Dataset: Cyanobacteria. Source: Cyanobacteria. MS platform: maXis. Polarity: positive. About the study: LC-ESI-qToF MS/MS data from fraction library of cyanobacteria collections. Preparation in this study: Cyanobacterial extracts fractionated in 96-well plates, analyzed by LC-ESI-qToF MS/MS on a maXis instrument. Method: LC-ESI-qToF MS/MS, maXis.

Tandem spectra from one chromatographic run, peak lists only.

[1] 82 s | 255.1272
(178.9468,100); (134.9561,29); (196.9571,16); (152.9732,11); (173.7895,10); (197.9701,10); (150.9503,9); (196.0608,9); (151.0526,8); (159.1294,8); (177.9483,8); (253.1693,8); (121.0982,8); (194.0182,8); (167.1387,7); (169.0116,7); (154.0288,7); (167.0694,7); (179.9600,7); (198.9721,7); (207.0493,7); (207.1764,7); (238.1873,7); (101.9485,7); (135.8893,7); (133.8993,7); (169.0453,7); (125.0563,7); (150.0442,6); (152.8727,6); (171.0329,6); (180.9793,6); (215.9863,6); (140.9932,6); (163.1495,6); (179.9417,6)

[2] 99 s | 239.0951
(162.9718,100); (180.9848,41); (203.9353,15); (150.9508,14); (186.9934,10); (230.2552,10); (176.9630,9); (198.9982,9); (187.0290,8); (198.0309,8); (200.9991,8); (101.9490,8); (144.0488,8); (170.9660,8); (191.0426,8); (203.1148,8); (109.0153,8); (140.9584,8); (163.0359,8); (201.0470,8); (230.9049,8); (111.0777,7); (149.0569,7); (195.1655,7); (214.9351,7); (126.1250,7); (149.9839,7); (199.0319,7); (114.9723,7); (175.9559,7); (179.9684,6); (195.1321,6); (195.9001,6); (214.9993,6); (215.9486,6); (93.0676,6)

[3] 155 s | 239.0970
(162.9735,100); (180.9836,40); (134.9444,32); (209.0786,22); (217.1482,18); (160.0608,18); (80.9733,17); (168.0506,17); (197.9768,17); (161.9874,16); (179.1421,15); (237.1135,15); (109.0230,15); (214.9312,15); (153.1902,14); (177.1210,14); (193.9156,14); (223.1119,14); (97.0285,14); (163.0749,14); (178.9531,14); (192.0744,14); (147.0417,14); (159.0629,14); (186.0443,14); (192.9607,14); (195.0589,14); (217.0749,14); (167.9758,13); (237.0148,13); (198.2120,13); (205.0441,13); (197.0259,13); (211.9890,13); (158.9224,12); (228.0912,12)

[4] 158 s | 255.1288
(167.0677,100); (165.0509,49); (125.0583,41); (225.0508,37); (253.1037,33); (181.0666,28); (223.0936,28); (183.0489,25); (240.0886,25); (126.9525,24); (151.0677,24); (154.9982,23); (222.0844,23); (129.0643,23); (133.0416,23); (164.0433,23); (253.1332,23); (176.0604,22); (199.0784,22); (111.8438,22); (141.0568,22); (185.0466,22); (252.1219,22); (134.0765,21); (138.1040,21); (155.0527,21); (173.0816,21); (179.0647,21); (197.0285,21); (143.0656,20); (158.0454,20); (197.9653,20); (179.9621,20); (197.9877,20); (139.0809,20); (165.0688,20)

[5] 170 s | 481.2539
(479.2256,100); (479.1877,49); (295.1142,43); (307.1548,40); (251.0872,35); (253.1048,30); (309.1272,29); (406.1935,29); (437.2173,28); (425.1316,28); (269.0995,26); (321.1260,26); (479.1486,24); (223.0909,24); (233.1115,22); (381.1473,22); (303.1180,22); (305.1399,21); (379.1384,21); (368.1393,20); (462.1880,19); (293.0932,19); (183.1042,19); (241.1073,19); (464.1580,18); (195.0320,17); (75.0064,17); (376.1978,17); (474.7078,17); (163.0045,17); (271.1742,17); (364.1624,17); (467.2197,17); (153.0556,16); (237.1062,16); (375.0370,16)

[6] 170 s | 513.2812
(511.2557,100); (511.2144,37); (325.1578,24); (371.1372,21); (325.1183,21); (241.1059,17); (209.0123,17); (237.1072,16); (409.1156,16); (281.1340,16); (261.0741,16); (329.0916,15); (351.1870,15); (411.2023,15); (295.1190,15); (337.1275,14); (255.1214,14); (326.1330,14); (427.1978,14); (347.1363,13); (167.0639,13); (207.1071,13); (279.1131,13); (250.0819,13); (305.1238,13); (274.1182,12); (339.1376,12); (411.1676,12); (237.0367,12); (397.1498,12); (243.1168,12); (272.1253,12); (425.2218,12); (395.1711,12); (141.0545,11); (279.1555,11)

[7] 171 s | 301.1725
(299.1434,100); (211.0928,70); (299.1098,55); (212.0933,41); (231.0573,34); (221.0753,30); (231.1014,29); (193.0796,28); (219.0693,27); (281.1374,26); (153.0524,25); (217.0852,24); (227.0723,23); (263.7305,22); (193.0575,22); (249.0479,21); (205.0897,20); (133.0992,20); (141.0711,20); (213.0246,20); (277.1544,20); (177.0549,20); (235.1748,20); (123.0869,19); (221.1160,19); (223.0942,19); (230.9764,19); (281.0824,19); (187.0861,19); (216.0383,19); (291.7661,19); (157.0191,18); (191.0994,18); (206.0140,18); (131.0524,18); (147.0788,18)

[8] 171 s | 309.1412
(307.1152,100); (307.1532,81); (289.0972,40); (179.0729,38); (153.0556,37); (187.0736,35); (217.0804,35); (98.9787,30); (291.1197,28); (229.2407,27); (220.0727,27); (247.0976,27); (157.0657,26); (193.1266,26); (256.1096,25); (218.0846,25); (263.1272,25); (230.9673,24); (250.0790,24); (125.0229,24); (143.0788,24); (151.0452,24); (131.0868,23); (195.0534,23); (279.0759,23); (202.8134,23); (203.0732,23); (273.0750,23); (171.1031,22); (111.0457,22); (121.0324,22); (155.0851,22); (206.0683,22); (251.0701,22); (277.0895,22); (105.0784,22)

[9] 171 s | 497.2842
(495.2498,100); (495.2147,88); (307.1127,22); (309.0919,21); (379.1422,19); (279.1169,17); (395.1251,17); (257.1360,16); (325.1174,16); (245.1192,16); (253.1063,16); (167.0656,15); (407.2023,15); (323.1444,14); (267.1588,14); (365.1523,14); (365.1921,13); (241.1013,13); (394.1611,13); (321.1730,13); (137.0601,13); (251.0907,13); (328.1254,12); (265.1032,12); (433.2324,12); (119.0267,12); (266.0768,12); (494.2683,12); (348.1197,11); (393.1036,11); (227.0939,11); (237.1074,11); (337.1362,11); (131.0524,11); (172.0754,11); (234.0745,11)

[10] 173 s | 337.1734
(335.1462,100); (257.1317,53); (233.0801,46); (129.0698,38); (167.0704,37); (155.0836,35); (205.0670,32); (253.0300,30); (261.0760,30); (261.1105,30); (194.0404,29); (215.2115,29); (299.1297,28); (176.0581,28); (165.0567,27); (269.1140,27); (211.0717,25); (212.1195,25); (318.1456,25); (335.1076,24); (128.0965,24); (197.0596,24); (225.1318,24); (241.0520,24); (235.0976,24); (305.1010,24); (186.1014,23); (194.0626,23); (194.0940,23); (172.8726,23); (157.0627,22); (123.0120,22); (137.0330,22); (205.0471,22); (217.0838,22); (107.0582,21)

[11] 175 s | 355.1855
(237.1089,100); (353.1553,81); (265.1039,70); (279.1172,20); (266.1084,19); (167.0636,17); (143.0711,16); (353.2278,16); (247.0571,14); (205.0827,13); (239.1279,12); (261.1050,12); (149.0558,12); (213.0705,12); (227.0896,11); (233.0822,11); (235.0921,11); (188.0796,11); (321.1317,11); (193.0443,11); (238.1124,11); (277.1031,11); (201.0890,10); (173.0212,10); (243.0605,10); (271.0943,10); (211.0572,10); (273.0701,10); (197.0818,10); (219.0986,10); (313.1725,10); (259.1294,9)

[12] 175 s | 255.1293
(253.1037,100); (193.0916,37); (165.0884,34); (165.0553,30); (147.0807,29); (149.0607,28); (179.1046,25); (121.1000,25); (193.1206,24); (173.0480,22); (177.0872,21); (175.0759,21); (225.1012,20); (127.0398,19); (161.0553,19); (167.1099,18); (243.1016,18); (131.0589,18); (213.1373,18); (128.0610,17); (164.0409,17); (177.1339,17); (164.0807,17); (111.0559,16); (145.0646,16); (229.0263,16); (253.1302,16); (107.0455,16); (194.0287,16); (210.0402,16); (232.1022,16); (95.0499,15); (117.0526,15); (141.0188,15); (195.0723,15); (218.0929,15)

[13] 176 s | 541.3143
(539.2441,100); (309.1270,73); (323.1831,70); (239.0930,69); (368.1471,68); (237.1099,64); (315.1136,64); (356.1865,61); (359.1350,61); (538.2380,61); (442.2009,59); (455.1958,58); (283.1120,57); (379.1749,57); (441.1652,57); (441.2057,56); (314.1324,56); (355.1677,56); (124.9959,54); (297.1648,52); (305.1163,50); (405.1800,50); (342.1633,49); (383.2015,49); (280.0900,48); (159.0926,47); (198.0491,47); (115.0781,46); (239.2842,46); (281.0900,45); (537.3360,45); (183.0163,44); (197.0766,44); (211.0633,44); (374.1466,44); (147.0896,44)

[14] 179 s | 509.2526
(507.2216,100); (325.1608,58); (409.1450,55); (351.1870,55); (411.1908,55); (223.0903,51); (253.1006,51); (251.1277,50); (479.2080,47); (379.1770,46); (209.0773,45); (333.1325,43); (237.1081,43); (281.1395,40); (243.0626,39); (263.1181,38); (455.2240,37); (283.1501,35); (355.7910,34); (499.6799,34); (495.2966,33); (149.0852,33); (261.1013,33); (239.1061,32); (493.2732,32); (179.0716,31); (139.0363,31); (233.1231,31); (247.0982,31); (285.1304,31); (364.0319,31); (465.2670,31); (377.1620,30); (437.2128,30); (148.0544,30); (207.1035,30)

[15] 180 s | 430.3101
(241.1020,100); (428.2316,58); (295.0844,53); (169.0711,52); (191.1032,48); (359.2188,45); (195.0885,43); (413.2899,42); (239.1771,41); (385.1509,38); (412.2850,37); (239.0847,37); (345.1632,37); (169.1073,35); (387.1765,35); (137.0958,34); (219.0672,34); (199.0927,33); (329.0629,33); (280.2506,32); (301.1611,32); (123.0505,32); (127.0468,32); (159.0826,31); (311.1542,31); (139.1139,31); (140.1721,31); (178.7961,31); (366.1401,31); (375.0333,31); (119.0940,30); (158.0535,30); (219.1007,30); (233.0891,30); (247.0827,30); (329.1716,30)

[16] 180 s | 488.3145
(241.1053,100); (485.2260,77); (233.0841,56); (235.0924,54); (215.0741,54); (414.2665,51); (207.1079,50); (169.0840,49); (434.7164,48); (247.0933,45); (355.1599,45); (470.2866,45); (135.0392,45); (143.0691,45); (341.1551,45); (173.0609,44); (445.1313,42); (148.0932,40); (325.1599,40); (413.2652,39); (203.0685,38); (406.1268,38); (283.0921,38); (356.1945,38); (324.1219,37); (149.0732,36); (277.1843,36); (208.0555,36); (277.1048,36); (331.1309,36); (485.1662,36); (286.0702,35); (287.1280,35); (348.7029,35); (155.0306,33); (288.1134,33)

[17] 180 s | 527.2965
(525.2720,100); (525.2446,77); (395.1996,30); (295.1511,25); (425.1770,23); (439.1921,22); (383.1486,19); (482.2454,18); (197.0762,18); (219.1026,18); (339.1460,18); (337.1246,16); (481.2432,16); (433.1868,15); (121.0259,15); (396.0840,15); (218.1022,14); (251.1331,14); (407.1099,14); (451.1611,14); (387.6857,14); (398.1699,14); (469.2540,14); (235.0876,14); (291.1208,13); (524.2394,13); (235.2023,13); (321.0981,13); (368.1633,13); (525.0873,13); (477.9132,12); (247.0679,12); (166.0573,12); (194.1124,12); (408.1987,12); (238.1043,12)

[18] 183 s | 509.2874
(507.2274,100); (411.1946,68); (323.1623,52); (351.1787,49); (279.1194,43); (437.2210,43); (295.1548,41); (263.0916,31); (277.1176,30); (381.1564,30); (206.0844,30); (237.0717,30); (360.1883,30); (465.2043,29); (218.0549,27); (251.1235,27); (179.0726,26); (74.9995,26); (263.1244,25); (507.1883,24); (323.1389,24); (349.1544,24); (481.2095,24); (197.0368,23); (453.2177,23); (111.0057,23); (141.0544,23); (175.0032,23); (249.3114,23); (403.1681,23); (477.2487,23); (161.0641,22); (171.0794,22); (171.1055,22); (224.0756,22); (269.1396,22)

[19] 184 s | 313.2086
(164.0425,100); (223.1285,95); (107.0499,77); (159.0786,77); (311.1867,75); (311.1080,69); (187.0773,67); (283.1548,65); (311.1479,62); (153.0529,58); (219.0974,49); (133.1073,48); (213.1148,46); (275.0873,46); (304.7690,46); (149.0617,45); (243.0668,45); (141.0803,45); (147.0873,45); (257.1164,45); (265.1455,44); (137.0612,43); (144.0980,42); (233.0808,41); (273.0941,41); (288.0757,41); (151.0351,41); (235.1293,41); (122.0677,40); (185.9299,40); (121.0650,39); (149.0899,39); (181.0217,39); (217.0481,39); (249.1193,39); (177.0889,38)

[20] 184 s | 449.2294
(447.2343,100); (447.1984,32); (167.0665,12); (331.1447,12); (403.1695,11); (251.0986,11); (202.0910,10); (261.1057,10); (217.0451,10); (347.1467,10); (359.1503,9); (446.2212,9); (249.1070,9); (305.1339,9); (351.1140,9); (104.0608,8); (237.1069,8); (311.1410,8); (373.1606,8); (235.1011,7); (245.1262,7); (150.0293,7); (281.0731,7); (294.1530,7); (434.2261,7); (178.0355,7); (216.0759,7); (257.0799,7); (345.1301,7); (331.2932,7); (387.1992,7); (279.0368,6); (289.1338,6); (121.0743,6); (137.0559,6); (293.1454,6)

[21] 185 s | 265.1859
(263.1263,100); (137.0601,89); (183.0649,59); (133.0622,57); (219.0983,54); (263.1573,53); (221.0809,52); (189.0990,48); (183.1033,48); (199.1148,48); (249.1227,44); (210.0739,40); (219.0633,40); (164.9843,39); (201.0975,39); (248.0779,39); (252.1312,39); (233.1018,39); (143.0013,37); (177.0863,37); (225.0715,37); (240.1069,37); (145.0670,37); (226.0667,37); (195.9527,36); (58.9256,35); (97.0636,35); (137.1165,35); (224.0600,35); (230.0545,35); (63.0636,33); (187.0277,33); (211.1261,33); (245.1437,33); (52.9941,32); (105.0721,32)

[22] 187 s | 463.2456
(461.2128,100); (261.1124,28); (291.1175,25); (430.2952,24); (412.2831,24); (363.1380,23); (363.1821,21); (251.0876,19); (417.1827,19); (277.1039,19); (139.0361,19); (361.1673,18); (389.1759,18); (337.1282,18); (321.1299,17); (233.1143,16); (333.1525,16); (179.0699,16); (307.0904,16); (135.0775,16); (143.0809,15); (413.2841,15); (401.1722,15); (311.1367,15); (383.1660,15); (431.2970,15); (335.1420,15); (283.1164,14); (448.3041,14); (301.0964,13); (359.1453,13); (447.2362,13); (397.2148,13); (415.1179,13); (445.1847,13); (219.0966,12)

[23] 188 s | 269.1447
(267.1163,100); (267.1564,45); (221.0821,40); (263.0500,37); (235.1175,36); (219.0591,34); (102.0187,31); (123.0480,31); (179.0682,31); (226.0877,31); (172.0542,31); (155.1022,30); (153.0536,29); (174.1250,29); (196.0715,29); (217.0921,29); (178.0654,28); (209.1577,28); (177.9108,28); (241.0573,28); (100.0465,27); (169.0216,27); (193.0838,27); (206.0936,27); (134.0372,27); (175.0242,27); (203.0653,27); (207.9719,27); (227.1272,27); (250.0911,27); (141.1242,26); (143.0683,26); (170.9974,26); (218.0872,26); (265.1132,26); (149.9805,26)

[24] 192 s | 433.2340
(431.2049,100); (221.0845,26); (215.0627,20); (329.1306,20); (385.1608,20); (228.1035,20); (374.2480,19); (241.1036,18); (244.0986,18); (320.1471,18); (430.1899,18); (150.0443,17); (225.1140,17); (149.0636,16); (223.0913,16); (298.0849,16); (213.0248,16); (213.1323,16); (305.1382,16); (407.2067,16); (238.0431,16); (293.1414,16); (293.9218,16); (419.1997,16); (181.0945,16); (337.1804,16); (139.0765,15); (175.0721,15); (312.3022,15); (403.1430,15); (414.1791,15); (218.0878,15); (263.1282,15); (143.0636,15); (366.2608,15); (400.1406,15)

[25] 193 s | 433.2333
(431.2037,100); (143.0683,32); (193.0808,25); (219.0762,22); (355.1774,21); (371.2252,21); (185.1417,19); (257.1687,19); (385.1679,19); (278.0863,18); (346.1920,18); (134.9746,17); (156.0731,17); (207.0838,17); (243.0923,17); (347.6560,17); (138.1066,17); (283.0326,17); (297.1580,17); (353.1652,17); (137.0609,17); (215.1093,16); (307.0809,16); (158.8648,16); (215.0364,16); (269.1212,16); (311.1602,16); (341.1392,16); (386.1877,16); (415.1758,16); (183.0959,16); (223.0771,16); (280.1975,16); (339.1454,16); (361.1830,16); (137.0283,15)

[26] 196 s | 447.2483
(445.2198,100); (234.1174,34); (241.1059,31); (385.1570,25); (233.1155,23); (399.1915,20); (417.2140,19); (325.1673,18); (341.1620,17); (207.1342,16); (234.0961,16); (313.1327,15); (345.1803,15); (436.1994,15); (227.1042,14); (161.0974,14); (178.0945,14); (293.1157,14); (340.1834,14); (257.1943,14); (246.0706,13); (223.0884,13); (116.0626,13); (182.9066,13); (375.0839,13); (215.0481,13); (250.1139,13); (131.0480,12); (261.1147,12); (349.0967,12); (389.2275,12); (181.0933,12); (319.1475,12); (353.1467,12); (381.2003,12); (122.0703,12)

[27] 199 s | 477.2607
(475.2291,100); (309.1396,37); (215.0703,30); (475.1783,29); (113.1061,27); (148.0570,26); (172.0494,26); (264.8741,26); (458.4486,25); (413.1712,25); (205.0528,24); (444.0642,24); (188.0611,23); (388.1457,23); (177.0973,22); (197.0787,22); (294.0616,22); (360.0909,22); (179.0810,22); (286.1040,22); (305.1347,22); (314.1440,22); (111.0479,21); (159.0580,21); (303.1011,21); (247.0986,21); (258.1071,21); (261.1122,21); (163.0739,21); (233.0765,20); (375.1332,20); (393.1315,20); (235.0590,20); (263.1411,20); (137.0581,19); (213.0421,19)

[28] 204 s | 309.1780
(307.1517,100); (233.1145,28); (234.1205,7); (199.1107,5); (101.0001,4); (219.0999,4); (161.0958,4); (268.0957,4); (276.1807,4); (279.1584,4); (235.0644,3); (184.0813,3); (135.0805,3); (222.2235,3); (267.7895,3); (123.0458,3); (172.0646,3)

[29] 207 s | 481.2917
(479.2616,100); (435.2290,62); (194.0938,36); (447.2594,28); (319.1497,28); (261.1072,27); (173.0133,25); (285.0789,24); (245.0842,24); (221.0739,23); (279.1648,23); (345.6911,22); (374.1772,22); (143.0678,22); (278.0753,22); (416.1967,22); (226.0635,21); (335.1885,21); (357.1465,21); (209.1134,20); (235.0307,20); (291.1194,20); (449.2480,20); (351.1661,20); (361.1603,20); (349.2006,19); (436.2848,19); (173.0601,19); (218.1251,19); (307.1551,19); (319.1959,19); (125.0247,18); (269.1326,18); (327.0544,18); (350.1697,18); (403.1076,18)

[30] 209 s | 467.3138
(465.2792,100); (465.2495,69); (321.1284,38); (464.2355,26); (277.1340,21); (323.1474,18); (293.1383,17); (464.2719,17); (261.1447,16); (333.1330,15); (379.1983,14); (313.1880,14); (221.1096,14); (321.1669,13); (245.0834,12); (153.0865,12); (332.1594,12); (347.1937,11); (401.2005,11); (303.1142,11); (345.1699,11); (227.0971,10); (119.0916,10); (167.0691,10); (289.1451,10); (298.0943,10); (203.0823,10); (229.0384,10); (327.1447,10); (269.0826,10); (276.1411,10); (373.1044,10); (437.1918,10); (143.0686,9); (343.1748,9); (366.1607,9)
